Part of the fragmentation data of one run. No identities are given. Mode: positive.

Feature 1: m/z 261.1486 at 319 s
peaks = {55.0024: 48, 98.9775: 1000, 98.9909: 239, 99.9770: 309, 140.0009: 471, 141.0072: 266, 141.0386: 76, 159.0324: 40, 160.0356: 431, 177.0435: 85, 201.0563: 318, 201.0956: 136}

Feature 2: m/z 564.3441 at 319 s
peaks = {203.1431: 38, 217.1573: 37, 219.1735: 635, 260.1640: 289, 346.1757: 401, 547.3254: 14, 564.3439: 1000}

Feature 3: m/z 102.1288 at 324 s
peaks = {58.0675: 42, 60.0465: 679, 60.0827: 345, 72.0814: 17, 74.0987: 32, 102.1278: 1000}

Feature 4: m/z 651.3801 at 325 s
peaks = {57.0722: 42, 107.0497: 41, 119.0883: 18, 128.9525: 21, 145.0641: 30, 159.0800: 291, 163.1114: 26, 175.0151: 32, 215.1414: 174, 231.0776: 127, 253.1219: 131, 287.1385: 46, 307.1696: 22, 309.1854: 44, 452.2122: 18, 539.2622: 186, 595.3130: 726, 651.3790: 1000}

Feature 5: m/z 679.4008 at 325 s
peaks = {59.0616: 95, 119.0847: 8, 184.0721: 38, 185.0723: 21, 621.3454: 86, 679.3965: 1000}

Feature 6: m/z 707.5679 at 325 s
peaks = {88.1108: 7, 184.0720: 14, 494.4872: 32, 500.4777: 22, 518.4877: 10, 524.4996: 139, 648.4922: 229, 707.5665: 1000}

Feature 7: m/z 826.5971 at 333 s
peaks = {184.0727: 265, 643.4684: 21, 767.4634: 20, 808.5844: 1000, 826.5930: 680}

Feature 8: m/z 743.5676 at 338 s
peaks = {184.0727: 56, 185.0789: 8, 538.5203: 5, 559.4911: 6, 560.4994: 156, 684.4926: 193, 743.5636: 1000}

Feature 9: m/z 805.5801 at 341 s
peaks = {184.0722: 1000, 185.0759: 146, 219.1738: 470, 220.1772: 637, 221.1811: 287, 222.1857: 74, 723.5325: 65, 732.4725: 55, 746.4902: 42, 787.6033: 248, 788.5402: 201}

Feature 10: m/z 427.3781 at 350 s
peaks = {57.0747: 30, 71.0856: 44, 81.0705: 22, 88.0823: 38, 97.1016: 24, 98.9819: 32, 121.1005: 52, 139.1114: 225, 185.1165: 1000, 203.1257: 204, 262.9840: 39, 297.2417: 111, 315.2532: 211, 349.3492: 45, 367.3560: 187, 409.3940: 32, 410.4098: 49, 427.3741: 783}

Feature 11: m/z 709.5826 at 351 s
peaks = {184.0722: 33, 496.5046: 19, 502.4999: 15, 520.5048: 13, 526.5146: 168, 650.5068: 325, 707.3196: 9, 709.5809: 1000}

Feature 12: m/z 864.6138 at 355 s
peaks = {184.0724: 143, 264.2672: 13, 265.2683: 14, 266.2769: 13, 502.4993: 58, 520.5121: 25, 521.5094: 55, 522.5123: 45, 539.5203: 12, 542.4916: 413, 603.5331: 16, 604.5338: 42, 666.4832: 241, 681.5315: 13, 722.0764: 10, 725.5560: 79, 726.5510: 26, 802.5388: 18, 804.5155: 52, 804.5540: 11, 805.4893: 33, 805.5324: 63, 806.5676: 93, 835.0287: 21, 846.6049: 516, 846.6751: 11, 864.6136: 1000}

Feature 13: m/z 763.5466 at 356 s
peaks = {184.0730: 116, 185.0757: 16, 444.2181: 66, 445.2196: 15, 473.7871: 44, 474.2889: 16, 502.4976: 19, 503.2913: 27, 520.5119: 13, 542.4894: 149, 543.4918: 20, 580.4936: 15, 619.4756: 20, 652.4375: 23, 666.4825: 250, 667.4819: 54, 682.4470: 42, 683.4464: 16, 704.0013: 70, 704.5020: 62, 704.5741: 15, 705.5743: 96, 725.5552: 577, 726.5587: 119, 733.5389: 281, 734.0406: 197, 742.4704: 26, 743.4697: 13, 763.5491: 1000}

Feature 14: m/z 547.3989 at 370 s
peaks = {71.0885: 16, 81.0326: 37, 83.0483: 7, 107.0836: 8, 107.0934: 10, 111.0409: 10, 111.0485: 30, 119.0849: 13, 123.1186: 22, 129.0559: 110, 135.0823: 86, 193.0192: 20, 267.2689: 59, 291.2306: 8, 339.2881: 27, 395.3092: 29, 413.3254: 271, 515.4372: 11, 529.4467: 11, 529.4938: 22, 530.3742: 45, 547.3974: 1000}

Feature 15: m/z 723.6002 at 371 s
peaks = {184.0716: 98, 265.1208: 12, 516.5155: 12, 520.5153: 19, 522.5104: 7, 534.5216: 16, 540.4677: 39, 540.5294: 166, 540.5684: 7, 664.4595: 26, 664.5230: 305, 694.5172: 12, 703.4690: 19, 723.5953: 1000}

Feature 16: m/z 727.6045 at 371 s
peaks = {146.9816: 38, 522.5225: 40, 544.5048: 491, 668.4971: 1000, 725.2205: 21}

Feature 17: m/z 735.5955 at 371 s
peaks = {86.0995: 6, 146.9816: 6, 184.0727: 84, 185.0760: 40, 186.0782: 19, 219.1732: 16, 350.2407: 13, 385.2726: 35, 386.2776: 33, 522.5193: 48, 522.5443: 12, 528.5185: 9, 544.5054: 109, 546.5273: 22, 552.5310: 128, 628.2684: 17, 668.4931: 87, 676.5262: 271, 700.4123: 11, 727.5672: 42, 735.5945: 1000}

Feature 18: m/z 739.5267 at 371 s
peaks = {556.5068: 602, 680.4994: 1000, 737.1885: 20}

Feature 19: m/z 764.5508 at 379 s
peaks = {184.0730: 178, 579.5344: 1000, 623.4998: 88, 764.5529: 954}

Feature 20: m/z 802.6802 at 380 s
peaks = {71.0758: 8, 86.0981: 77, 124.9988: 7, 184.0733: 110, 198.0894: 38, 219.1742: 9, 220.1791: 7, 445.1953: 7, 474.2431: 10, 474.7411: 6, 478.3273: 19, 479.3310: 11, 502.3279: 8, 526.3273: 10, 579.5362: 14, 619.4656: 28, 731.6065: 37, 743.4279: 5, 743.4591: 29, 772.5150: 7, 772.5544: 16, 784.5816: 33, 802.6779: 1000}

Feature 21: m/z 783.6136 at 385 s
peaks = {124.9999: 44, 184.0732: 1000, 185.0760: 326, 781.0450: 69}

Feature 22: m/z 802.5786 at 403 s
peaks = {86.0972: 7, 184.0729: 85, 219.1744: 7, 478.3324: 8, 502.3288: 8, 506.3602: 5, 524.3141: 7, 597.5247: 5, 613.5198: 6, 619.5209: 41, 743.4999: 84, 744.5825: 8, 749.4714: 7, 784.5787: 15, 797.5756: 5, 802.5746: 1000}

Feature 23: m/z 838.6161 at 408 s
peaks = {184.0725: 126, 185.0763: 39, 186.0774: 20, 262.0503: 11, 573.4765: 9, 611.4992: 10, 697.4757: 15, 735.4963: 6, 756.5496: 66, 779.4919: 8, 779.5760: 13, 782.5495: 5, 794.5621: 10, 838.6198: 1000}

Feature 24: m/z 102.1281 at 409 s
peaks = {57.0724: 19, 58.0674: 50, 60.0471: 587, 60.0831: 392, 74.0988: 24, 102.1295: 1000}

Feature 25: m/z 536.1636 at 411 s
peaks = {147.0652: 127, 149.0445: 50, 207.0338: 32, 221.0828: 78, 223.0629: 29, 265.0212: 36, 281.0509: 955, 297.0833: 21, 299.0609: 229, 326.9641: 167, 341.0183: 117, 344.9781: 23, 359.0262: 23, 415.0367: 250, 503.1064: 421, 519.1388: 287, 536.1658: 1000}

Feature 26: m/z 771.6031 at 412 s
peaks = {124.9997: 16, 146.9801: 8, 184.0726: 337, 185.0761: 32, 186.0775: 10, 478.3284: 16, 496.3403: 9, 504.3427: 29, 577.5211: 11, 599.4978: 13, 712.4963: 10, 723.4919: 29, 724.4924: 11, 760.5834: 188, 761.5856: 48, 769.1356: 9, 771.6036: 1000}

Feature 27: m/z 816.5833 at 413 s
peaks = {184.0727: 71, 463.3285: 19, 464.3342: 18, 478.3272: 24, 504.3419: 26, 505.3483: 7, 506.3613: 33, 550.3284: 29, 551.3333: 5, 577.5117: 13, 611.5371: 10, 633.5223: 36, 651.5278: 8, 674.4297: 10, 688.4411: 9, 688.9465: 8, 757.5117: 151, 798.6501: 5, 813.9286: 12, 816.5784: 1000}

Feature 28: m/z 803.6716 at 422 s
peaks = {184.0727: 349, 451.3303: 44, 465.3436: 49, 575.4449: 8, 732.5964: 7, 744.5016: 25, 750.4725: 9, 785.6540: 53, 801.1132: 9, 803.6633: 1000}

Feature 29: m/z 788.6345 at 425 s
peaks = {125.0004: 34, 184.0736: 1000, 185.0766: 403, 186.0779: 164, 786.0701: 54}

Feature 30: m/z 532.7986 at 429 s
peaks = {109.1017: 58, 264.2598: 1000, 282.2858: 282}

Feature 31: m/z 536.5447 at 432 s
peaks = {252.2678: 53, 253.2715: 95, 254.2749: 43, 264.2683: 547, 265.2719: 1000, 266.2751: 507, 282.2782: 77, 283.2823: 132, 284.2854: 77, 506.5197: 60, 518.5185: 208}

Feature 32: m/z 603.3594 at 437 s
peaks = {88.0746: 69, 149.1324: 23, 252.2711: 117, 263.2542: 90, 264.2670: 1000, 287.2354: 63, 335.1747: 101}

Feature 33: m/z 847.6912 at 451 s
peaks = {86.0973: 46, 184.0724: 36, 198.0886: 21, 664.5353: 8, 685.6509: 9, 760.5931: 5, 776.6130: 87, 788.5323: 9, 788.6105: 20, 789.6176: 179, 810.5945: 12, 844.9459: 7, 847.6863: 1000}

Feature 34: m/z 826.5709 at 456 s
peaks = {162.9552: 68, 184.0733: 1000, 767.4960: 659, 823.9523: 33}

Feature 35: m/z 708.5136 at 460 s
peaks = {383.1441: 18, 439.2056: 38, 495.2652: 163, 551.3275: 291, 607.3889: 357, 663.4531: 645, 667.2344: 34, 708.5097: 1000}

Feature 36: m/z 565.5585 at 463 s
peaks = {149.0224: 22, 265.2687: 6, 281.2946: 76, 282.2790: 278, 299.3066: 114, 309.3251: 116, 310.3094: 271, 327.3350: 96, 515.4805: 11, 533.4890: 8, 547.5516: 20, 565.5649: 1000}

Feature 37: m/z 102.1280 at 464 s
peaks = {57.0749: 14, 58.0675: 108, 59.9008: 17, 60.0468: 426, 60.0836: 421, 61.0685: 11, 72.0833: 17, 74.0980: 47, 102.1293: 1000}

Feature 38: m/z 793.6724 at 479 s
peaks = {184.0731: 26, 185.0780: 5, 186.0782: 6, 580.5973: 5, 604.6105: 10, 608.5600: 5, 610.6101: 69, 734.5186: 22, 734.6030: 206, 735.5268: 5, 793.6757: 1000}

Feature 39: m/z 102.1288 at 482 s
peaks = {57.0713: 11, 58.0673: 151, 60.0473: 515, 60.0840: 365, 72.0828: 19, 74.0981: 60, 102.1292: 1000}

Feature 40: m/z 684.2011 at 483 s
peaks = {73.0480: 7, 147.0649: 15, 149.0437: 6, 207.0314: 22, 221.0836: 43, 225.0416: 14, 239.0926: 8, 266.9996: 21, 281.0491: 33, 295.1025: 16, 299.0662: 9, 324.9853: 9, 341.0178: 189, 355.0696: 152, 359.0279: 28, 400.9827: 26, 429.0872: 320, 445.1184: 7, 475.0009: 15, 489.0554: 18, 563.0634: 7, 648.6297: 9, 651.1448: 7, 666.6381: 33, 684.2018: 1000}

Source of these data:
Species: Ovis aries
Study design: Pregnant sheep were exposed to three doses of bisphenol A (BPA) during gestation, and plasma lipid profiles were compared with untreated controls. The aim is to test whether gestational BPA exposure alters circulating free fatty acids and causes dyslipidemia.
Dose: low
Material: plasma
Treatment: gestational BPA
Data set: Metabolomics Workbench ST000686 - GNPS - Lipodomics and Gestational bisphenol A (BPA) exposure
Repository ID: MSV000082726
